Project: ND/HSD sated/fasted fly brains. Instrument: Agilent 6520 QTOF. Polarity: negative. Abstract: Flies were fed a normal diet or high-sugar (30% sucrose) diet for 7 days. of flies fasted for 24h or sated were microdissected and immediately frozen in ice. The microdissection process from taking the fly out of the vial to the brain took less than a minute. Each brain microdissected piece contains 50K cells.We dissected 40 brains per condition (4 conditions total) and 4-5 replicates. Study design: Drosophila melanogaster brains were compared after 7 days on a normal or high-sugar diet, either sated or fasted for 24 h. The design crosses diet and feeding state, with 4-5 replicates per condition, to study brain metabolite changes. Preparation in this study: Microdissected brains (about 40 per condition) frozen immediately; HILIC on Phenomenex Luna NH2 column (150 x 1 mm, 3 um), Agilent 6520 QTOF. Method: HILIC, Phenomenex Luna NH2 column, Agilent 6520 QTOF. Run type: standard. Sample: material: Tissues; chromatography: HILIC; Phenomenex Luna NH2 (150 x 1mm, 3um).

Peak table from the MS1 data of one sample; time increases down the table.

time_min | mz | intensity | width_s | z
21.45 | 350.858 | 6.7e2 | 12 | -
21.45 | 176.979 | 5.6e2 | 7 | -
21.47 | 1002.922 | 1.3e3 | 140 | -
21.47 | 413.825 | 9.5e2 | 6 | -
21.47 | 364.889 | 8.6e2 | 47 | -
21.47 | 413.875 | 7.8e2 | 15 | -
21.47 | 442.870 | 6.6e2 | 44 | -
21.47 | 287.910 | 6.4e2 | 13 | -
21.47 | 276.932 | 5.7e2 | 14 | -
21.47 | 291.087 | 5.6e2 | 5 | -
21.49 | 458.830 | 1.0e3 | 60 | -
21.49 | 330.899 | 9.1e2 | 8 | -
21.49 | 255.232 | 9.0e2 | 10 | -
21.49 | 254.906 | 8.8e2 | 44 | -
21.49 | 59.015 | 5.3e2 | 33 | -
21.49 | 431.832 | 5.1e2 | 26 | -
21.50 | 441.871 | 8.0e2 | 36 | -
21.50 | 339.898 | 6.7e2 | 16 | -
21.50 | 537.806 | 5.8e2 | 56 | -
21.52 | 212.912 | 8.7e2 | 15 | -
21.54 | 579.814 | 1.0e3 | 43 | -
21.55 | 248.976 | 6.5e2 | 13 | -
21.55 | 214.994 | 5.2e2 | 9 | -
21.60 | 150.939 | 1.0e3 | 31 | -
21.60 | 781.025 | 9.4e2 | 12 | -
21.60 | 449.957 | 7.3e2 | 8 | -
21.60 | 656.798 | 6.8e2 | 9 | -
21.60 | 622.018 | 5.9e2 | 10 | -
21.62 | 639.786 | 5.2e2 | 11 | -
21.64 | 85.030 | 1.2e3 | 9 | -
21.64 | 502.931 | 9.2e2 | 15 | -
21.64 | 391.033 | 9.2e2 | 8 | -
21.64 | 114.926 | 8.2e2 | 31 | -
21.64 | 254.958 | 6.8e2 | 9 | -
21.65 | 820.041 | 1.1e3 | 10 | -
21.65 | 484.961 | 9.5e2 | 10 | -
21.65 | 657.973 | 7.2e2 | 12 | -
21.65 | 174.054 | 6.8e2 | 16 | -
21.65 | 528.925 | 6.2e2 | 7 | -
21.65 | 426.025 | 5.7e2 | 10 | -
21.65 | 213.003 | 5.2e2 | 8 | -
21.67 | 679.956 | 7.5e2 | 10 | -
21.67 | 641.999 | 6.8e2 | 14 | -
21.67 | 171.137 | 6.8e2 | 15 | -
21.69 | 802.032 | 8.9e2 | 10 | -
21.69 | 330.908 | 6.8e2 | 7 | -
21.69 | 303.015 | 5.7e2 | 10 | -
21.72 | 417.093 | 1.1e3 | 8 | -
21.72 | 248.971 | 6.8e2 | 24 | -
21.74 | 198.953 | 9.3e2 | 24 | -
21.74 | 260.919 | 9.1e2 | 41 | -
21.74 | 152.045 | 8.1e2 | 8 | -
21.74 | 508.942 | 6.1e2 | 9 | -
21.74 | 1062.016 | 5.4e2 | 23 | -
21.75 | 416.872 | 7.4e2 | 83 | -
21.75 | 237.006 | 6.8e2 | 7 | -
21.75 | 199.041 | 6.0e2 | 7 | -
21.77 | 196.037 | 1.2e3 | 9 | -
21.77 | 455.973 | 9.6e2 | 11 | -
21.77 | 522.888 | 9.3e2 | 10 | -
21.77 | 285.047 | 7.3e2 | 20 | -
21.77 | 655.790 | 6.1e2 | 29 | -
21.79 | 206.967 | 1.3e3 | 11 | -
21.79 | 276.934 | 7.5e2 | 9 | -
21.79 | 417.100 | 7.4e2 | 10 | -
21.79 | 222.940 | 7.3e2 | 8 | -
21.79 | 416.960 | 5.2e2 | 22 | -
21.80 | 534.940 | 1.2e3 | 17 | -
21.80 | 291.084 | 9.2e2 | 12 | -
21.80 | 365.941 | 7.6e2 | 10 | -
21.80 | 514.903 | 5.9e2 | 16 | -
21.82 | 1000.925 | 1.1e3 | 182 | -
21.84 | 354.855 | 9.8e2 | 17 | -
21.84 | 372.866 | 7.7e2 | 18 | -
21.84 | 455.833 | 7.6e2 | 7 | -
21.84 | 235.180 | 5.7e2 | 10 | -
21.85 | 594.782 | 9.5e2 | 9 | -
21.85 | 152.931 | 8.3e2 | 38 | -
21.85 | 339.898 | 6.0e2 | 11 | -
21.87 | 212.915 | 1.1e3 | 15 | -
21.87 | 275.016 | 1.1e3 | 9 | -
21.87 | 415.876 | 8.7e2 | 17 | -
21.87 | 176.979 | 7.4e2 | 18 | -
21.89 | 254.905 | 9.5e2 | 13 | -
21.89 | 415.870 | 8.5e2 | 11 | -
21.89 | 413.874 | 8.0e2 | 11 | -
21.89 | 379.911 | 5.6e2 | 9 | -
21.89 | 622.822 | 5.4e2 | 41 | -
21.90 | 166.977 | 1.2e3 | 7 | -
21.90 | 413.823 | 9.9e2 | 18 | -
21.90 | 574.868 | 7.9e2 | 19 | -
21.90 | 141.018 | 7.3e2 | 24 | -
21.90 | 400.906 | 6.8e2 | 7 | -
21.90 | 248.974 | 6.7e2 | 5 | -
21.92 | 457.831 | 1.2e3 | 37 | -
21.92 | 196.977 | 8.6e2 | 5 | -
21.92 | 498.893 | 5.3e2 | 20 | -
21.94 | 166.974 | 1.2e3 | 11 | -
21.94 | 579.813 | 1.1e3 | 9 | -
21.94 | 419.914 | 8.8e2 | 15 | -
